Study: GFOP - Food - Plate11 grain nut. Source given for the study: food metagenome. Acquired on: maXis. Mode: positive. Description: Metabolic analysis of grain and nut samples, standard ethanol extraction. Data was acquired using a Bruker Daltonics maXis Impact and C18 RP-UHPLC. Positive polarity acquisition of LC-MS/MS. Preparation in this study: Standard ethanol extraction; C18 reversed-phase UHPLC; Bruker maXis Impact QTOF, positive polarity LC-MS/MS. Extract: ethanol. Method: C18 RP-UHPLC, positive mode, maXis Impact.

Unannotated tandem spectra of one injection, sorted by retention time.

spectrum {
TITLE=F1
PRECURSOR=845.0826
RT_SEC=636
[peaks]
| 117.092 | 3 |,
| 157.104 | 2 |,
| 184.074 | 52 |,
| 389.251 | 4 |,
| 447.291 | 2 |,
| 505.323 | 2 |,
| 563.374 | 3 |,
| 573.494 | 5 |,
| 679.453 | 2 |,
| 701.649 | 4 |,
| 702.646 | 3 |,
| 737.508 | 2 |,
| 841.581 | 8 |,
| 842.591 | 6 |,
| 842.685 | 3 |,
| 843.443 | 2 |,
| 845.084 | 100 |
}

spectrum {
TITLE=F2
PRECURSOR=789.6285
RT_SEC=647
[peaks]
| 184.074 | 100 |,
| 185.076 | 23 |,
| 186.078 | 9 |,
| 262.254 | 20 |,
| 263.239 | 6 |,
| 280.264 | 29 |,
| 281.266 | 5 |,
| 298.274 | 14 |,
| 328.321 | 9 |,
| 572.544 | 4 |,
| 590.552 | 15 |,
| 591.555 | 5 |,
| 608.561 | 89 |,
| 609.565 | 31 |,
| 610.571 | 7 |,
| 626.572 | 46 |,
| 627.574 | 17 |,
| 628.578 | 4 |,
| 785.588 | 4 |,
| 786.591 | 13 |,
| 787.574 | 6 |
}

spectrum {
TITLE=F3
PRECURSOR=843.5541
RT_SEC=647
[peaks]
| 157.124 | 1 |,
| 184.074 | 16 |,
| 185.077 | 1 |,
| 261.172 | 1 |,
| 359.209 | 1 |,
| 417.249 | 2 |,
| 475.292 | 3 |,
| 476.285 | 2 |,
| 533.321 | 1 |,
| 575.519 | 1 |,
| 591.369 | 3 |,
| 649.418 | 2 |,
| 701.646 | 2 |,
| 707.452 | 2 |,
| 708.456 | 2 |,
| 765.495 | 2 |,
| 820.551 | 2 |,
| 821.053 | 2 |,
| 823.542 | 2 |,
| 840.566 | 1 |,
| 841.565 | 4 |,
| 843.554 | 100 |
}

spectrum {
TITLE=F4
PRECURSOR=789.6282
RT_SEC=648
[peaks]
| 184.073 | 100 |,
| 185.076 | 22 |,
| 186.078 | 7 |,
| 262.253 | 12 |,
| 280.263 | 19 |,
| 281.268 | 4 |,
| 298.276 | 10 |,
| 590.550 | 10 |,
| 591.556 | 4 |,
| 608.561 | 53 |,
| 609.566 | 22 |,
| 610.570 | 6 |,
| 626.572 | 28 |,
| 627.576 | 11 |,
| 786.589 | 11 |,
| 787.579 | 5 |
}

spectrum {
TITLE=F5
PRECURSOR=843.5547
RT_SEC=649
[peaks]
| 87.046 | 2 |,
| 157.125 | 2 |,
| 184.072 | 17 |,
| 417.244 | 3 |,
| 437.281 | 3 |,
| 438.283 | 2 |,
| 475.288 | 4 |,
| 533.324 | 4 |,
| 591.374 | 2 |,
| 650.428 | 2 |,
| 652.578 | 2 |,
| 701.647 | 2 |,
| 707.458 | 3 |,
| 765.497 | 2 |,
| 820.536 | 2 |,
| 821.044 | 2 |,
| 823.535 | 2 |,
| 840.566 | 2 |,
| 840.629 | 2 |,
| 841.074 | 2 |,
| 841.587 | 4 |,
| 843.554 | 100 |
}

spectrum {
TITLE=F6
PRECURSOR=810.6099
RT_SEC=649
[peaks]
| 146.983 | 7 |,
| 184.075 | 7 |,
| 262.254 | 23 |,
| 263.239 | 7 |,
| 280.263 | 38 |,
| 281.269 | 5 |,
| 298.275 | 18 |,
| 316.285 | 5 |,
| 396.349 | 8 |,
| 587.465 | 14 |,
| 598.566 | 5 |,
| 616.566 | 20 |,
| 617.572 | 4 |,
| 624.504 | 7 |,
| 634.577 | 100 |,
| 635.580 | 31 |,
| 652.589 | 49 |,
| 653.588 | 14 |,
| 748.493 | 7 |,
| 807.567 | 11 |,
| 810.604 | 30 |
}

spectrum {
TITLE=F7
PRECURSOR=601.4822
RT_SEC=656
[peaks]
| 125.084 | 8 |,
| 351.227 | 4 |,
| 438.296 | 7 |,
| 447.292 | 5 |,
| 599.511 | 4 |,
| 601.480 | 100 |
}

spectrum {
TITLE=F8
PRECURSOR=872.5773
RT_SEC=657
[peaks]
| 99.080 | 2 |,
| 184.073 | 2 |,
| 200.122 | 2 |,
| 311.249 | 3 |,
| 374.987 | 3 |,
| 417.248 | 2 |,
| 475.286 | 2 |,
| 533.339 | 2 |,
| 591.378 | 4 |,
| 611.204 | 2 |,
| 613.191 | 1 |,
| 637.222 | 1 |,
| 649.414 | 3 |,
| 707.457 | 3 |,
| 806.559 | 2 |,
| 807.563 | 1 |,
| 823.540 | 2 |,
| 824.552 | 2 |,
| 849.568 | 2 |,
| 870.092 | 3 |,
| 870.603 | 3 |,
| 872.575 | 100 |
}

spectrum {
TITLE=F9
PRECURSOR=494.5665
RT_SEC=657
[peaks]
| 256.260 | 4 |,
| 452.487 | 8 |,
| 478.500 | 4 |,
| 491.282 | 3 |,
| 492.305 | 4 |,
| 492.553 | 5 |,
| 494.566 | 100 |
}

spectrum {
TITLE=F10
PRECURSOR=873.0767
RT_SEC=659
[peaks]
| 184.074 | 2 |,
| 200.122 | 1 |,
| 311.263 | 2 |,
| 337.275 | 3 |,
| 374.989 | 1 |,
| 393.004 | 2 |,
| 417.238 | 1 |,
| 475.288 | 3 |,
| 533.324 | 3 |,
| 534.318 | 1 |,
| 573.483 | 1 |,
| 591.372 | 3 |,
| 611.203 | 2 |,
| 637.228 | 2 |,
| 649.412 | 3 |,
| 650.418 | 1 |,
| 707.450 | 2 |,
| 765.499 | 3 |,
| 823.539 | 1 |,
| 850.597 | 1 |,
| 870.606 | 1 |,
| 873.077 | 100 |
}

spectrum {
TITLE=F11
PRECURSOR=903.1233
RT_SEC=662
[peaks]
| 186.125 | 3 |,
| 305.980 | 6 |,
| 306.982 | 2 |,
| 337.269 | 2 |,
| 339.288 | 3 |,
| 374.982 | 2 |,
| 447.286 | 3 |,
| 601.517 | 3 |,
| 899.608 | 2 |,
| 900.645 | 3 |,
| 901.606 | 12 |,
| 903.124 | 100 |
}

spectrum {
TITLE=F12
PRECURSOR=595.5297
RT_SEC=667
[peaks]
| 107.090 | 4 |,
| 109.103 | 4 |,
| 111.118 | 5 |,
| 265.253 | 17 |,
| 311.258 | 27 |,
| 312.263 | 7 |,
| 313.275 | 100 |,
| 314.276 | 25 |,
| 339.289 | 78 |,
| 340.295 | 18 |,
| 341.304 | 31 |,
| 342.310 | 7 |,
| 577.525 | 24 |,
| 578.520 | 17 |,
| 595.537 | 5 |
}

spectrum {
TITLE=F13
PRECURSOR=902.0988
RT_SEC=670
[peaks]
| 87.046 | 2 |,
| 200.120 | 2 |,
| 258.164 | 2 |,
| 305.984 | 2 |,
| 417.245 | 2 |,
| 475.292 | 2 |,
| 533.324 | 3 |,
| 591.378 | 2 |,
| 649.416 | 2 |,
| 766.507 | 2 |,
| 878.591 | 2 |,
| 881.579 | 2 |,
| 898.664 | 2 |,
| 902.099 | 100 |
}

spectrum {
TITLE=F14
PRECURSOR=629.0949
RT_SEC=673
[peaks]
| 319.226 | 4 |,
| 389.249 | 3 |,
| 627.452 | 3 |,
| 629.094 | 100 |
}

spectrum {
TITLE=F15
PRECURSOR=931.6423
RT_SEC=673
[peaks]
| 117.092 | 2 |,
| 184.072 | 2 |,
| 215.148 | 2 |,
| 273.193 | 2 |,
| 505.334 | 2 |,
| 603.540 | 2 |,
| 737.499 | 2 |,
| 931.644 | 100 |
}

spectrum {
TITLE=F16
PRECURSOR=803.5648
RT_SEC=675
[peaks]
| 146.981 | 27 |,
| 184.075 | 13 |,
| 262.254 | 3 |,
| 521.312 | 12 |,
| 522.315 | 3 |,
| 523.320 | 10 |,
| 601.516 | 11 |,
| 602.527 | 4 |,
| 622.580 | 12 |,
| 623.501 | 26 |,
| 624.507 | 7 |,
| 637.483 | 13 |,
| 638.475 | 5 |,
| 640.593 | 6 |,
| 747.499 | 24 |,
| 748.499 | 4 |,
| 799.478 | 4 |,
| 800.490 | 11 |,
| 800.579 | 6 |,
| 801.505 | 4 |,
| 801.581 | 14 |,
| 803.564 | 100 |
}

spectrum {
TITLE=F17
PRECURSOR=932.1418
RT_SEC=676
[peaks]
| 930.617 | 100 |,
| 932.140 | 86 |
}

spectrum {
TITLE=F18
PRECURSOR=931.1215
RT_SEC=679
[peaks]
| 157.125 | 2 |,
| 417.258 | 2 |,
| 533.326 | 3 |,
| 707.452 | 2 |,
| 766.502 | 3 |,
| 931.118 | 100 |
}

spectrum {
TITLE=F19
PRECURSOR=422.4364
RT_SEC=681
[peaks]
| 170.155 | 22 |,
| 420.420 | 3 |,
| 422.436 | 100 |
}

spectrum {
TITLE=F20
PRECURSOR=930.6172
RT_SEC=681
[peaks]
| 258.163 | 3 |,
| 533.328 | 3 |,
| 591.372 | 3 |,
| 649.408 | 4 |,
| 930.616 | 100 |
}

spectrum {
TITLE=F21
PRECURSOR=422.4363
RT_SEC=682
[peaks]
| 72.047 | 3 |,
| 115.965 | 2 |,
| 170.156 | 16 |,
| 171.160 | 4 |,
| 180.989 | 2 |,
| 321.143 | 3 |,
| 334.349 | 3 |,
| 420.413 | 2 |,
| 422.436 | 100 |
}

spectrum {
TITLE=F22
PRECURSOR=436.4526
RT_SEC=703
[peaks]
| 115.962 | 4 |,
| 184.170 | 24 |,
| 185.176 | 7 |,
| 436.452 | 100 |
}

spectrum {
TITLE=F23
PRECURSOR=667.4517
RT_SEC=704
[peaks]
| 447.290 | 4 |,
| 649.416 | 3 |,
| 665.530 | 5 |,
| 667.450 | 100 |
}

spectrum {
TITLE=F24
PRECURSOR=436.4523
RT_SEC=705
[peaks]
| 156.177 | 3 |,
| 184.169 | 16 |,
| 185.170 | 2 |,
| 200.203 | 1 |,
| 214.210 | 1 |,
| 242.247 | 2 |,
| 270.283 | 2 |,
| 296.325 | 2 |,
| 324.328 | 2 |,
| 325.327 | 2 |,
| 436.453 | 100 |
}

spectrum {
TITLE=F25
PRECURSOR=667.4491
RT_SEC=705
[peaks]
| 651.438 | 3 |,
| 667.450 | 100 |
}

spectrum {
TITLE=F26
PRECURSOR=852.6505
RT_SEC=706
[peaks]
| 184.072 | 3 |,
| 676.621 | 5 |,
| 694.632 | 4 |,
| 848.641 | 2 |,
| 852.653 | 100 |
}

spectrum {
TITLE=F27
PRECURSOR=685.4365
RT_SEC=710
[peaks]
| 685.436 | 100 |
}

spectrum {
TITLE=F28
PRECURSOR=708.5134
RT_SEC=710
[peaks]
| 439.203 | 11 |,
| 495.267 | 70 |,
| 496.270 | 25 |,
| 551.329 | 92 |,
| 552.334 | 37 |,
| 553.336 | 6 |,
| 607.392 | 100 |,
| 608.396 | 46 |,
| 609.401 | 8 |,
| 663.456 | 86 |,
| 664.459 | 44 |,
| 665.461 | 11 |
}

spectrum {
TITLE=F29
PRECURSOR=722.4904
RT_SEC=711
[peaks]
| 495.267 | 26 |,
| 496.269 | 7 |,
| 551.329 | 37 |,
| 552.332 | 15 |,
| 607.391 | 36 |,
| 608.397 | 15 |,
| 663.454 | 25 |,
| 664.458 | 13 |,
| 685.436 | 100 |,
| 686.439 | 28 |
}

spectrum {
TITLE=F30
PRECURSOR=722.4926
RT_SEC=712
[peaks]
| 495.266 | 20 |,
| 496.268 | 6 |,
| 551.330 | 26 |,
| 552.332 | 10 |,
| 607.391 | 27 |,
| 608.395 | 10 |,
| 663.455 | 19 |,
| 664.459 | 10 |,
| 685.437 | 100 |,
| 686.439 | 29 |
}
